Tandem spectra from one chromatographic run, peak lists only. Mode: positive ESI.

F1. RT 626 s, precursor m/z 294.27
strong (>30%): 196.69 202.07 221.43 294.28
medium (5-30%): 73.57 83.00 87.42 196.60 196.64 196.73 196.77 201.99 202.15 294.25

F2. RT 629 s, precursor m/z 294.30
strong (>30%): 196.68 202.07 221.44 294.29
medium (5-30%): 73.57 83.00 87.41 196.60 196.63 196.73 196.76 201.99 202.15
weak (<5%): 294.32

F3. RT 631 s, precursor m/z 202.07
strong (>30%): 196.68 202.07
medium (5-30%): 55.36 73.58 83.00 87.41 184.01 196.60 196.76 201.99
weak (<5%): 61.52 95.63 104.91 191.43

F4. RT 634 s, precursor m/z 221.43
strong (>30%): 196.68 202.07 221.43
medium (5-30%): 73.58 83.00 87.41 196.60 196.76 201.99 202.15
weak (<5%): 70.88 90.15 106.60 164.21

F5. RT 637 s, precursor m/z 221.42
strong (>30%): 196.68 202.07 221.42
medium (5-30%): 73.58 83.00 87.41 196.60 196.63 196.73 196.76 201.99 202.15 221.45
weak (<5%): 87.44

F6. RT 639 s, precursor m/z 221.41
strong (>30%): 196.68 202.07 221.42
medium (5-30%): 73.58 87.41 196.60 196.76 201.99 202.16
weak (<5%): 53.36 73.09 82.10 83.00 173.94

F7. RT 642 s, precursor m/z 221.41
strong (>30%): 196.67 202.07 221.41
medium (5-30%): 73.58 83.00 87.41 196.59 196.75
weak (<5%): 90.15 95.21 98.06 138.03 151.63 183.79

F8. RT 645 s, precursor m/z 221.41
strong (>30%): 196.68 202.07 221.42
medium (5-30%): 73.58 83.00 87.42 196.60 196.76 201.99
weak (<5%): 53.31 71.03 90.18 98.17 217.36

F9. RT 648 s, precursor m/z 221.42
strong (>30%): 196.68 202.07 221.42
medium (5-30%): 73.58 73.58 82.99 87.41 196.60 196.63 196.73 196.76 201.99 202.15
weak (<5%): 196.58

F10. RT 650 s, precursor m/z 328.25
strong (>30%): 196.68 202.07 221.42 294.33
medium (5-30%): 83.00 87.41 196.60 196.63 196.73 196.76 201.99 202.15 221.39
weak (<5%): 87.39

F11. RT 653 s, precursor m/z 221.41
strong (>30%): 196.68 202.07 221.41
medium (5-30%): 73.58 73.58 83.00 87.41 196.60 196.63 196.72 196.76 201.99 202.15
weak (<5%): 87.44

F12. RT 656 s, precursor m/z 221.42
strong (>30%): 196.68 202.07 221.43
medium (5-30%): 73.58 83.00 87.41 196.60 196.76 202.15
weak (<5%): 55.37 70.04 73.97 94.87 158.71

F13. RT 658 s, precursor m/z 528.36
strong (>30%): 196.68 202.07 221.43 294.31 396.27
medium (5-30%): 196.60 196.76 201.99 331.99 492.34
weak (<5%): 140.88 183.82 196.81 363.88

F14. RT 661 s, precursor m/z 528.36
strong (>30%): 196.68 202.07 221.42 294.32 396.27
medium (5-30%): 196.60 196.63 196.73 196.76 201.99 202.16 221.40 294.29 331.99

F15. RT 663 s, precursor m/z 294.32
strong (>30%): 196.68 202.07 221.42 294.28
medium (5-30%): 73.57 82.99 87.41 196.60 196.76 201.99 202.16
weak (<5%): 183.83 196.55 210.42

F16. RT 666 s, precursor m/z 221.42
strong (>30%): 196.68 202.08 221.43
medium (5-30%): 73.57 83.00 87.41 196.60 196.76 201.99 202.16
weak (<5%): 68.98 184.05 198.94 201.72

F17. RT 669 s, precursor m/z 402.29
strong (>30%): 196.68 202.08 221.41 294.26 366.26
medium (5-30%): 196.60 196.63 196.76 202.00 202.16 221.38 279.23 294.21 331.98

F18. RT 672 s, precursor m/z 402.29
strong (>30%): 196.68 202.07 221.41 294.30 366.26
medium (5-30%): 196.60 196.63 196.76 201.99 202.16 279.23 294.32 331.99
weak (<5%): 196.73

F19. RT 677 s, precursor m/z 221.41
strong (>30%): 196.68 202.07 221.41
medium (5-30%): 73.58 82.99 87.41 196.60 196.63 196.73 196.76 201.99 202.16 221.39
weak (<5%): 176.88

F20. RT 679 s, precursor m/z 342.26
strong (>30%): 196.68 202.08 221.42 294.32
medium (5-30%): 87.41 196.60 196.63 196.73 196.76 201.99 202.06 202.16 296.26 331.99

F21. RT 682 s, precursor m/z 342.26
strong (>30%): 196.68 202.08 221.42 294.31
medium (5-30%): 83.00 87.41 196.60 196.63 196.73 196.76 201.99 202.10 202.16 332.00

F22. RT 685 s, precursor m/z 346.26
strong (>30%): 196.68 202.07 221.42 294.28
medium (5-30%): 87.41 196.60 196.63 196.73 196.76 201.99 202.09 202.15 310.24 332.00

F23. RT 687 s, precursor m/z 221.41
strong (>30%): 196.68 202.08 221.42
medium (5-30%): 73.57 83.00 87.41 196.60 196.63 196.73 196.76 201.99 202.16
weak (<5%): 202.10 202.12

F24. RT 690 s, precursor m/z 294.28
strong (>30%): 196.69 202.07 221.43 294.30
medium (5-30%): 73.58 83.00 87.42 196.61 196.64 196.73 196.77 201.98 202.08 202.15

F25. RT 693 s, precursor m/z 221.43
strong (>30%): 196.68 202.07 221.43
medium (5-30%): 73.58 87.41 196.60 196.63 196.73 196.76 201.99 202.16
weak (<5%): 83.00 87.39 87.44

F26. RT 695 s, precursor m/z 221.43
strong (>30%): 196.68 202.07 221.43
medium (5-30%): 73.57 73.58 83.00 87.41 196.60 196.64 196.73 196.76 201.99 202.15
weak (<5%): 183.83

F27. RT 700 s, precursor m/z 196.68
strong (>30%): 55.36 73.58 196.60 196.68 196.76
medium (5-30%): 73.57 73.58 83.00 87.39 87.41 184.03 196.63 196.73 196.78

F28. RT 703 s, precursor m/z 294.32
strong (>30%): 196.69 202.07 221.44 294.33
medium (5-30%): 73.58 83.00 87.42 196.59 196.61 196.64 196.73 196.77 201.99 202.15

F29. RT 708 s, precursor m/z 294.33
strong (>30%): 196.69 202.07 221.43 294.30
medium (5-30%): 73.58 83.01 87.42 196.61 196.77 202.16
weak (<5%): 90.17 98.32 142.63 236.10

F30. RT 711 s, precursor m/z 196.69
strong (>30%): 55.36 73.58 196.60 196.68 196.76
medium (5-30%): 73.58 83.00 87.41 87.44 174.70 183.79 193.82 196.63 196.73

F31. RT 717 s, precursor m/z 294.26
strong (>30%): 196.68 202.07 221.42 294.27
medium (5-30%): 73.57 87.41 196.60 196.76 201.99 202.15
weak (<5%): 83.00 87.44 147.70 184.00

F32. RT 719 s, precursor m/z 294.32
strong (>30%): 196.68 202.08 221.43 294.33
medium (5-30%): 73.58 83.00 87.41 196.60 196.76 202.16
weak (<5%): 104.95 149.20 179.79 249.94

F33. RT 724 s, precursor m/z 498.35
strong (>30%): 196.68 202.07 221.41 294.31
medium (5-30%): 196.60 196.76 201.99 202.16 332.00 366.26 384.27
weak (<5%): 360.48 363.88 462.34

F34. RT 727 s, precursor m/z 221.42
strong (>30%): 196.67 202.07 221.42
medium (5-30%): 73.58 83.00 87.41 196.59 196.75 201.99 202.16
weak (<5%): 91.42 93.02 118.86 140.75

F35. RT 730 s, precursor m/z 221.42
strong (>30%): 196.68 202.07 221.42
medium (5-30%): 73.58 83.00 87.41 196.76 201.98
weak (<5%): 65.29 87.39 140.95 183.93 193.78 196.55

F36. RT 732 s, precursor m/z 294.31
strong (>30%): 196.68 202.07 221.41 294.32
medium (5-30%): 73.58 83.00 87.41 196.60 196.63 196.73 196.76 201.99 202.15
weak (<5%): 202.10

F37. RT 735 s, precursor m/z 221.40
strong (>30%): 196.68 202.07 221.40
medium (5-30%): 73.58 83.00 87.41 196.60 196.76 201.99
weak (<5%): 87.39 90.17 111.07 115.95 208.40

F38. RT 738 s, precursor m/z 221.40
strong (>30%): 196.68 202.07 221.40
medium (5-30%): 73.57 83.00 87.41 196.60 196.76 201.99 202.15
weak (<5%): 87.44 184.00 195.09 202.71

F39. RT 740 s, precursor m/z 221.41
strong (>30%): 196.68 202.07 221.41
medium (5-30%): 73.58 83.00 87.41 196.60 196.63 196.72 196.76 201.99 202.15
weak (<5%): 201.90 221.45

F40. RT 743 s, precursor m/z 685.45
strong (>30%): 202.07 221.41 395.26 441.27 554.35
medium (5-30%): 196.68 294.26 294.29 328.19 342.20 423.26 455.29 508.35 536.34

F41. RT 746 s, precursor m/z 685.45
strong (>30%): 221.41 395.26 441.27 554.35
medium (5-30%): 196.68 202.08 294.30 328.19 342.20 423.26 455.29 508.35 526.36 536.34

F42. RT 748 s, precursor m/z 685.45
strong (>30%): 221.41 395.27 441.27 554.35
medium (5-30%): 196.68 202.08 294.32 328.19 342.20 423.26 442.27 455.29 508.35 536.34

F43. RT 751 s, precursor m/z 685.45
strong (>30%): 196.68 202.08 221.40 294.31 395.26 441.27
medium (5-30%): 201.99 328.19 332.00 342.20 423.26 442.27 455.29 554.35

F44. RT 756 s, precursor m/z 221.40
strong (>30%): 196.68 202.07 221.40
medium (5-30%): 73.57 83.00 87.41 196.60 196.63 196.73 196.76 201.99 202.05 202.16
weak (<5%): 202.10

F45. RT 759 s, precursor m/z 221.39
strong (>30%): 196.68 202.08 221.40
medium (5-30%): 73.57 82.99 87.41 87.44 196.60 196.63 196.73 196.76 201.99 202.16
weak (<5%): 73.58

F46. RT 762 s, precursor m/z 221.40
strong (>30%): 196.68 202.08 221.40
medium (5-30%): 73.58 83.00 87.41 196.60 196.76 201.99
weak (<5%): 80.85 87.44 139.33 180.21 183.77

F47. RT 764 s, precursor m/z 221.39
strong (>30%): 196.68 202.07 221.39
medium (5-30%): 73.58 73.59 83.00 87.41 196.60 196.63 196.76 201.99 202.16
weak (<5%): 87.44 90.16

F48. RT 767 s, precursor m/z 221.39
strong (>30%): 196.68 202.08 221.39
medium (5-30%): 73.58 73.58 83.00 87.41 196.60 196.63 196.72 196.76 201.99 202.16
weak (<5%): 202.05

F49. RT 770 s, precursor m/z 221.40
strong (>30%): 196.68 202.07 221.39
medium (5-30%): 73.56 83.00 87.41 196.76
weak (<5%): 51.89 55.05 95.98 101.93 214.16

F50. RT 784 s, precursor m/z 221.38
strong (>30%): 196.68 202.07 221.39
medium (5-30%): 73.58 83.00 87.41 196.60 196.76 201.99 202.15
weak (<5%): 85.82 151.84 183.99 196.84

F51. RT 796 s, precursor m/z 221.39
strong (>30%): 196.68 202.08 221.39
medium (5-30%): 73.58 73.58 87.41 196.60 196.63 196.73 196.76 202.00 202.16
weak (<5%): 73.57 83.00

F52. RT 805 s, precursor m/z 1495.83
strong (>30%): 998.48
medium (5-30%): 506.26 589.30 593.29 607.31 786.74 858.41 999.49 1012.50 1086.43 1112.57 1337.66 1418.72 1419.00

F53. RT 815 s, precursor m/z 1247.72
strong (>30%): 332.02 589.30 607.31 736.35 986.58
medium (5-30%): 363.86 563.41 571.29 786.75 833.40 850.44 968.56 1004.59 1212.68

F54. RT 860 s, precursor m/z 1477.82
strong (>30%): 962.46 963.44 980.47 1094.55 1441.80 1442.78
medium (5-30%): 869.44 945.44 952.48 1059.51 1077.52 1378.75 1432.80 1449.82

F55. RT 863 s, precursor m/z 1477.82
strong (>30%): 980.47 1094.55 1441.80 1442.78
medium (5-30%): 869.44 945.43 952.47 962.46 963.44 1059.52 1076.54 1077.53 1432.80 1449.83

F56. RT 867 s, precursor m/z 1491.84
strong (>30%): 994.49 1108.56 1456.80
medium (5-30%): 883.45 966.49 976.48 977.46 1073.53 1091.54 1144.66 1392.77 1446.81 1455.81 1463.84

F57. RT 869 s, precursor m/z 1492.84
strong (>30%): 976.48 977.47 994.49 995.49 1108.57 1109.57 1456.80 1457.80
medium (5-30%): 966.49 1091.55 1392.77 1446.83 1447.82 1455.81

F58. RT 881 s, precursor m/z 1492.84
strong (>30%): 963.45 980.47 981.48 994.49 1094.55 1456.80 1457.80
medium (5-30%): 962.46 1108.57 1144.66 1392.77 1446.82 1455.82 1463.84

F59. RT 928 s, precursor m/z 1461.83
strong (>30%): 962.46 980.47 1094.55 1419.06 1426.79 1433.85
medium (5-30%): 952.48 963.44 1059.51 1077.53 1337.64 1362.76 1416.82 1425.80

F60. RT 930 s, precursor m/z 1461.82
strong (>30%): 963.44 980.47 1094.55 1418.99 1426.78
medium (5-30%): 945.44 952.48 962.46 1059.51 1077.51 1337.67 1416.80 1425.81 1433.82

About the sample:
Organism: Actinomycetes
Study: T ISH SEVEN STRAIN MODELLING
